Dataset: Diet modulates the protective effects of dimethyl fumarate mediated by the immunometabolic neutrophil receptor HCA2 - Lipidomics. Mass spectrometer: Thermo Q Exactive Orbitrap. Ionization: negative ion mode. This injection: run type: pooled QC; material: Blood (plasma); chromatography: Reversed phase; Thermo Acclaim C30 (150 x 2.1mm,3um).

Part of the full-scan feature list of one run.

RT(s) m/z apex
905 2053.256 4.6e4
905 1765.952 4.5e4
905 822.566 4.5e4
905 1525.545 4.3e4
905 1916.284 4.3e4
905 1132.590 3.9e4
905 1647.514 3.9e4
905 1569.490 3.6e4
905 1529.524 3.6e4
905 890.553 3.1e4
906 1171.599 3.7e5
906 1239.585 2.6e5
906 848.581 2.2e5
906 830.674 1.9e5
906 957.606 1.2e5
906 876.681 1.2e5
906 889.621 1.1e5
906 1049.642 7.5e4
906 774.603 7.5e4
906 913.668 7.2e4
906 1052.546 7.0e4
906 1253.601 6.9e4
906 865.615 6.6e4
906 822.637 6.1e4
906 1389.575 5.6e4
906 1433.516 5.4e4
906 944.667 4.9e4
906 1579.523 4.8e4
906 1618.324 3.7e4
906 1165.583 3.6e4
906 1317.529 3.3e4
906 1755.300 3.2e4
906 961.619 2.9e4
908 1307.572 2.0e5
908 1375.561 1.5e5
908 916.568 1.3e5
908 1443.549 1.2e5
908 1229.555 9.6e4
908 984.557 9.2e4
908 1117.627 8.4e4
908 1511.536 7.7e4
908 1297.541 7.2e4
908 1365.530 6.6e4
908 1321.589 6.1e4
908 802.564 5.9e4
908 1712.322 5.1e4
908 1029.605 3.9e4
908 1501.506 3.9e4
908 1435.521 3.5e4
910 1185.616 7.7e4
910 1120.530 4.6e4
910 1200.576 4.5e4
910 999.574 3.6e4
910 805.582 3.6e4
910 1188.517 3.4e4
912 690.606 3.3e5
912 644.600 2.7e5
912 990.650 2.6e5
912 680.577 1.2e5
912 680.621 1.0e5
912 707.596 9.8e4
912 912.634 9.1e4
912 976.584 8.5e4
912 1058.639 8.1e4
912 1113.565 7.8e4
912 908.595 7.7e4
912 1045.579 5.6e4
912 1181.555 5.6e4
912 1249.541 5.5e4
912 970.573 5.2e4
912 726.627 4.7e4
912 1044.573 4.7e4
912 1126.626 4.5e4
912 1112.559 4.3e4
912 801.622 4.0e4
912 1090.574 3.3e4
912 1458.568 3.2e4
914 868.690 1.2e5
914 936.675 1.0e5
914 972.571 7.7e4
914 936.618 7.0e4
914 1102.853 6.9e4
914 980.622 6.2e4
914 898.701 5.7e4
914 1180.548 4.5e4
914 1004.663 4.3e4
914 783.608 3.9e4
914 954.598 3.5e4
914 1194.614 3.3e4
914 1453.504 3.2e4
914 1268.562 3.1e4
914 1116.596 3.1e4
914 716.598 2.9e4
915 691.568 1.0e5
915 883.694 7.0e4
915 1193.828 4.2e4
915 772.589 3.8e4
917 1239.834 5.5e4
919 888.617 4.0e4
920 832.610 7.9e4
922 1496.924 7.3e4
923 1484.920 5.3e4
923 892.570 4.8e4
925 756.594 3.8e5
925 964.635 1.5e5
925 824.582 8.9e4
925 804.594 7.2e4
925 946.557 6.1e4
925 664.591 6.0e4
925 1032.622 5.8e4
925 842.676 5.6e4
925 618.585 5.4e4
925 960.558 4.6e4
925 765.607 4.3e4
925 1076.839 4.1e4
925 944.560 4.1e4
925 910.601 3.9e4
925 654.563 3.8e4
925 950.569 3.7e4
925 1100.611 3.5e4
925 882.583 3.4e4
925 1028.548 3.3e4
927 910.658 9.5e4
929 814.681 1.2e5
929 861.694 1.1e5
929 890.631 7.9e4
929 850.658 4.2e4
929 934.619 4.1e4
930 866.631 1.8e5
932 1063.652 8.1e4
932 840.615 6.8e4
933 1130.631 1.1e5
933 814.600 1.0e5
933 1266.606 6.7e4
933 912.672 6.2e4
933 1139.584 2.9e4
935 927.677 1.6e5
935 995.664 1.0e5
935 1198.618 8.2e4
935 799.668 7.5e4
935 894.663 5.3e4
935 612.870 4.5e4
935 804.578 4.4e4
935 1211.631 3.9e4
935 892.457 3.9e4
935 472.835 3.1e4
937 673.378 5.9e4
937 1335.599 5.1e4
937 680.859 4.4e4
937 582.883 3.9e4
937 1415.594 3.0e4
938 1564.913 5.5e4
938 653.321 3.9e4
938 842.630 3.6e4
938 952.810 3.0e4
938 1865.940 3.0e4
938 1403.588 2.9e4
940 1496.923 2.7e5
940 663.349 8.6e4
940 960.445 3.4e4
941 1007.672 3.9e4
942 710.633 3.3e5
942 700.604 1.8e5
942 864.615 1.2e5
942 778.620 3.0e4
944 637.591 1.1e5
944 727.624 9.9e4
944 806.612 8.5e4
944 627.562 4.9e4
946 871.697 2.1e5
946 854.678 1.5e5
946 886.659 1.3e5
946 833.679 1.2e5
946 808.671 7.5e4
946 782.611 7.0e4
946 939.685 6.4e4
946 591.586 6.2e4
946 1036.758 5.3e4
946 654.582 5.0e4
946 954.647 3.1e4
947 678.609 6.5e4
947 632.602 4.5e4
947 366.870 3.4e4
947 668.579 2.9e4
949 812.667 5.4e4
950 790.601 2.9e4
952 498.787 1.1e5
952 512.803 9.8e4
952 352.855 5.5e4
952 892.649 5.0e4
953 816.617 2.4e5
953 884.605 5.0e4
953 800.518 3.1e4
953 952.593 2.8e4
954 674.590 2.4e5
954 701.609 1.6e5
954 752.606 4.8e4
957 844.692 3.2e5
957 890.698 2.0e5
957 842.677 1.1e5
957 880.669 8.2e4
957 958.686 7.8e4
957 796.670 4.8e4
957 946.696 3.1e4
959 877.705 1.0e5
959 840.616 3.8e4
959 606.585 3.7e4
960 1457.566 1.2e5
960 1107.601 8.1e4
960 1039.614 7.7e4
960 1311.562 6.5e4
960 1403.594 6.0e4
960 1447.537 5.7e4
960 1199.633 5.7e4
960 1131.645 5.3e4
960 652.591 5.3e4
960 868.692 4.9e4
960 836.654 4.1e4
960 1539.568 4.1e4
960 862.670 4.0e4
960 830.677 3.9e4
960 1066.630 3.9e4
960 1661.534 3.6e4
960 1202.606 3.6e4
960 1607.558 3.3e4
962 1117.630 3.4e5
962 1185.617 2.6e5
962 1253.603 2.1e5
962 1321.591 1.6e5
962 1389.578 1.3e5
962 866.632 1.2e5
962 971.626 6.9e4
962 1525.554 6.7e4
962 903.639 6.3e4
962 1175.588 6.1e4
962 1593.542 5.8e4
962 1063.656 5.3e4
962 1243.576 5.3e4
962 1267.618 5.3e4
962 1471.583 5.2e4
962 1335.608 5.0e4
962 1379.550 4.6e4
962 1515.524 3.6e4
962 1338.581 3.5e4
962 1134.619 3.4e4
962 1583.509 2.9e4
962 1270.591 2.9e4
964 740.644 2.9e4
965 541.465 5.6e4
965 694.638 4.5e4
965 930.657 2.9e4
969 668.623 5.7e4
972 808.627 1.5e5
972 978.653 8.0e4
972 876.616 3.9e4
972 731.565 3.9e4
973 910.665 3.2e5
973 859.664 2.0e5
973 856.694 3.4e4
975 874.704 2.7e5
975 828.698 1.8e5
975 942.692 6.9e4
975 864.676 6.9e4
975 782.612 5.1e4
975 678.608 5.0e4
975 632.602 3.8e4
976 693.551 1.2e5
976 756.596 8.0e4
978 842.637 5.9e4
978 864.840 3.1e4
984 652.630 5.1e4
986 723.599 3.4e4
988 806.609 8.5e4
988 922.697 5.7e4
988 1018.748 3.3e4
989 816.835 3.0e4
990 808.523 1.2e5
990 781.512 7.0e4
990 791.541 6.5e4
990 774.561 6.3e4
990 940.800 3.9e4
990 541.465 3.1e4
990 728.541 3.1e4
992 758.610 2.5e5
992 774.530 6.5e4
992 826.599 6.2e4
992 706.639 3.7e4
994 826.681 1.0e5
994 872.686 9.0e4
994 729.548 6.3e4
994 885.711 5.8e4
994 832.611 3.9e4
997 734.831 4.4e4
998 648.366 6.4e4
998 512.801 4.4e4
998 498.785 4.2e4
998 530.868 3.7e4
999 688.604 1.9e5
999 715.623 1.1e5
1001 734.594 1.3e5
1001 896.679 8.8e4
1001 784.502 8.1e4
1001 782.506 6.6e4
1001 810.639 4.3e4
1001 766.621 4.1e4
1001 748.514 3.1e4
1003 808.625 1.1e5
1003 755.495 5.1e4
1003 765.523 5.0e4
1003 748.544 3.8e4
1003 914.785 3.5e4
1005 1349.621 9.3e4
1005 1417.610 8.9e4
1005 676.397 8.1e4
1005 1073.610 8.0e4
1005 1005.624 7.4e4
1005 1216.619 7.0e4
1005 1209.585 6.7e4
1005 1277.573 5.7e4
1005 944.671 5.7e4
1005 1553.587 5.6e4
1005 686.427 5.6e4
1005 1529.537 5.3e4
1005 704.430 4.8e4
1005 658.395 4.8e4
1005 1345.559 4.7e4
1005 1420.580 4.5e4
1005 1413.548 3.9e4
1005 714.458 3.5e4
1005 1271.605 3.0e4
1007 1335.604 3.3e5
1007 1403.592 2.8e5
1007 1471.580 1.9e5
1007 985.640 1.6e5
1007 1053.627 1.5e5
1007 1189.602 1.5e5
1007 917.652 1.4e5
1007 1539.567 1.4e5
1007 708.652 1.4e5
1007 1607.555 1.2e5
1007 1257.588 1.2e5
1007 1213.647 1.2e5
1007 873.711 1.1e5
1007 1281.633 1.0e5
1007 1077.672 1.0e5
1007 941.699 1.0e5
1007 850.667 9.5e4
1007 1145.659 9.1e4
1007 1461.549 7.9e4
1007 1012.658 7.9e4
1007 1485.598 7.7e4
1007 1080.644 7.5e4
1007 1009.684 7.3e4
1007 876.683 7.0e4
1007 754.658 7.0e4
1007 1284.605 6.8e4
1007 1352.592 6.3e4
1007 1878.346 5.9e4
1007 1676.543 5.3e4
1007 1742.375 4.9e4
1007 744.629 4.7e4
1007 1810.356 4.6e4
1007 2082.297 4.2e4
1007 1488.567 4.1e4
1007 1946.329 4.1e4
1007 1674.386 3.9e4
1007 862.658 3.7e4
1007 1407.581 3.7e4
1007 1611.544 3.5e4
1007 1261.597 3.5e4
1007 1811.514 3.5e4
1007 2219.281 3.4e4
1007 1556.559 3.4e4
1007 1465.558 3.2e4
1007 1315.544 3.0e4
1008 1121.614 1.2e5
1008 1325.576 1.2e5
1008 1393.564 8.9e4
1008 1148.630 8.3e4
1008 1141.599 7.0e4
1008 1621.572 5.6e4
1008 1597.527 5.0e4
1008 2014.317 3.9e4
1008 745.633 3.8e4
1008 1665.512 3.6e4
1008 859.763 3.6e4
1008 1027.605 3.4e4
1008 544.884 3.0e4
1010 682.637 1.6e5
1010 888.672 5.7e4
1010 1217.624 4.7e4
1010 1210.589 3.4e4
1010 771.645 3.0e4
1011 728.643 6.7e4
1011 1675.547 6.3e4
1011 1743.529 3.9e4
1011 718.614 3.8e4
1011 1689.560 3.5e4
1011 1339.592 3.4e4
1011 1338.612 3.3e4
